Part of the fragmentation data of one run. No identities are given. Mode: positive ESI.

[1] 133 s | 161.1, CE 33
| mass/charge | Int. |
| --- | --- |
| 144.0 | 100 |

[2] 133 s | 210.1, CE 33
| mass/charge | Int. |
| --- | --- |
| 177.9 | 3 |
| 191.0 | 26 |
| 192.1 | 100 |
| 193.1 | 43 |

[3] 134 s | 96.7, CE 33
| mass/charge | Int. |
| --- | --- |
| 95.9 | 76 |
| 97.1 | 100 |

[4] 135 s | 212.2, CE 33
| mass/charge | Int. |
| --- | --- |
| 192.1 | 29 |
| 193.2 | 100 |
| 194.1 | 56 |
| 195.1 | 6 |

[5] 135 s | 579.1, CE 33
| mass/charge | Int. |
| --- | --- |
| 172.1 | 15 |
| 174.0 | 36 |
| 190.1 | 100 |
| 191.1 | 9 |
| 192.2 | 17 |
| 193.2 | 8 |
| 209.1 | 9 |
| 210.1 | 60 |
| 301.3 | 2 |
| 351.9 | 90 |
| 559.6 | 4 |
| 560.7 | 50 |
| 561.3 | 93 |

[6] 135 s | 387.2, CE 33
| mass/charge | Int. |
| --- | --- |
| 129.9 | 2 |
| 174.1 | 24 |
| 190.0 | 43 |
| 350.1 | 2 |
| 351.3 | 26 |
| 352.0 | 100 |
| 368.2 | 2 |
| 369.3 | 9 |
| 370.2 | 5 |

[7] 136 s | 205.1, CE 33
| mass/charge | Int. |
| --- | --- |
| 187.9 | 100 |

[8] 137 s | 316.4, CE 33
| mass/charge | Int. |
| --- | --- |
| 101.9 | 100 |
| 103.0 | 5 |
| 114.8 | 3 |
| 123.0 | 27 |
| 124.1 | 2 |
| 128.1 | 3 |
| 132.8 | 2 |
| 184.1 | 7 |
| 255.1 | 3 |

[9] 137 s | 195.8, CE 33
| mass/charge | Int. |
| --- | --- |
| 163.0 | 13 |
| 163.9 | 100 |
| 177.1 | 6 |
| 178.1 | 4 |
| 179.1 | 2 |
| 181.9 | 4 |

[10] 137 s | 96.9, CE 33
| mass/charge | Int. |
| --- | --- |
| 68.9 | 1 |
| 96.9 | 100 |

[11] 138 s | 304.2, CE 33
| mass/charge | Int. |
| --- | --- |
| 199.1 | 22 |
| 285.3 | 3 |
| 286.4 | 23 |
| 287.0 | 100 |

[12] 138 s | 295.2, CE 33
| mass/charge | Int. |
| --- | --- |
| 123.0 | 4 |
| 130.1 | 3 |
| 143.1 | 3 |
| 193.1 | 12 |
| 223.6 | 100 |
| 224.3 | 5 |
| 232.2 | 4 |
| 233.0 | 7 |
| 248.3 | 3 |
| 250.2 | 10 |
| 251.0 | 14 |
| 261.8 | 44 |
| 276.5 | 17 |
| 277.3 | 23 |

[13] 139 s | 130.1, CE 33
| mass/charge | Int. |
| --- | --- |
| 74.0 | 3 |
| 130.1 | 100 |

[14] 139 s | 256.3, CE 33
| mass/charge | Int. |
| --- | --- |
| 237.1 | 8 |
| 238.1 | 5 |
| 239.1 | 100 |

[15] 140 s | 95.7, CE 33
| mass/charge | Int. |
| --- | --- |
| 94.9 | 100 |
| 95.9 | 92 |

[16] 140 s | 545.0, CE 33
| mass/charge | Int. |
| --- | --- |
| 312.2 | 4 |
| 320.1 | 2 |
| 330.2 | 65 |
| 348.1 | 35 |
| 366.1 | 100 |
| 491.9 | 12 |
| 510.0 | 4 |
| 527.9 | 59 |

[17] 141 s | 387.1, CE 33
| mass/charge | Int. |
| --- | --- |
| 174.0 | 19 |
| 190.1 | 32 |
| 350.3 | 2 |
| 351.9 | 100 |
| 369.2 | 2 |
| 370.1 | 4 |

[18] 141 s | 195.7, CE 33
| mass/charge | Int. |
| --- | --- |
| 121.0 | 2 |
| 162.9 | 16 |
| 163.8 | 100 |
| 177.2 | 7 |
| 178.0 | 6 |
| 179.1 | 3 |
| 181.7 | 5 |

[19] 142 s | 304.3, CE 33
| mass/charge | Int. |
| --- | --- |
| 199.1 | 16 |
| 285.5 | 3 |
| 286.8 | 100 |

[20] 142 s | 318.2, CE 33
| mass/charge | Int. |
| --- | --- |
| 121.0 | 4 |
| 179.1 | 5 |
| 180.1 | 6 |
| 187.0 | 17 |
| 205.0 | 73 |
| 229.1 | 31 |
| 247.0 | 64 |
| 265.1 | 100 |
| 283.2 | 3 |
| 300.9 | 81 |

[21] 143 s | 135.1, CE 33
| mass/charge | Int. |
| --- | --- |
| 88.1 | 2 |
| 88.9 | 100 |
| 106.9 | 4 |
| 116.9 | 3 |
| 135.2 | 48 |

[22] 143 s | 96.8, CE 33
| mass/charge | Int. |
| --- | --- |
| 95.9 | 72 |
| 96.9 | 100 |

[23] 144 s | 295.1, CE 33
| mass/charge | Int. |
| --- | --- |
| 122.0 | 3 |
| 123.1 | 5 |
| 164.2 | 4 |
| 173.2 | 2 |
| 193.3 | 27 |
| 216.1 | 3 |
| 223.6 | 100 |
| 230.4 | 2 |
| 232.3 | 2 |
| 232.9 | 7 |
| 250.1 | 17 |
| 251.0 | 22 |
| 261.9 | 2 |
| 277.2 | 5 |

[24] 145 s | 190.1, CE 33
| mass/charge | Int. |
| --- | --- |
| 173.0 | 100 |

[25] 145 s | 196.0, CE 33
| mass/charge | Int. |
| --- | --- |
| 163.9 | 100 |
| 177.0 | 4 |
| 178.0 | 3 |
| 179.1 | 2 |
| 181.6 | 4 |

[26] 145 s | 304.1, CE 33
| mass/charge | Int. |
| --- | --- |
| 111.1 | 2 |
| 199.0 | 17 |
| 285.2 | 3 |
| 286.8 | 100 |

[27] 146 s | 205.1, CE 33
| mass/charge | Int. |
| --- | --- |
| 148.9 | 13 |
| 158.1 | 7 |
| 159.0 | 2 |
| 168.9 | 10 |
| 170.1 | 28 |
| 174.0 | 4 |
| 186.0 | 57 |
| 187.0 | 100 |
| 187.9 | 8 |

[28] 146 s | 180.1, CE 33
| mass/charge | Int. |
| --- | --- |
| 123.1 | 2 |
| 132.0 | 10 |
| 133.0 | 71 |
| 133.9 | 71 |
| 135.0 | 16 |
| 147.0 | 3 |
| 148.1 | 4 |
| 151.2 | 10 |
| 152.1 | 5 |
| 161.0 | 9 |
| 161.9 | 10 |
| 163.0 | 100 |
| 180.1 | 2 |

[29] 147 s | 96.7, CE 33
| mass/charge | Int. |
| --- | --- |
| 95.9 | 77 |
| 96.9 | 100 |

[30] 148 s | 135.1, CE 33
| mass/charge | Int. |
| --- | --- |
| 88.9 | 100 |
| 107.0 | 5 |
| 117.1 | 4 |
| 135.0 | 39 |

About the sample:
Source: Nicotiana tabacum
Strain: White Burley
Material: leaf
Method: LC-MS positive ion mode, Thermo LTQ
Study: M-CMV infected Nicotiana tabacum
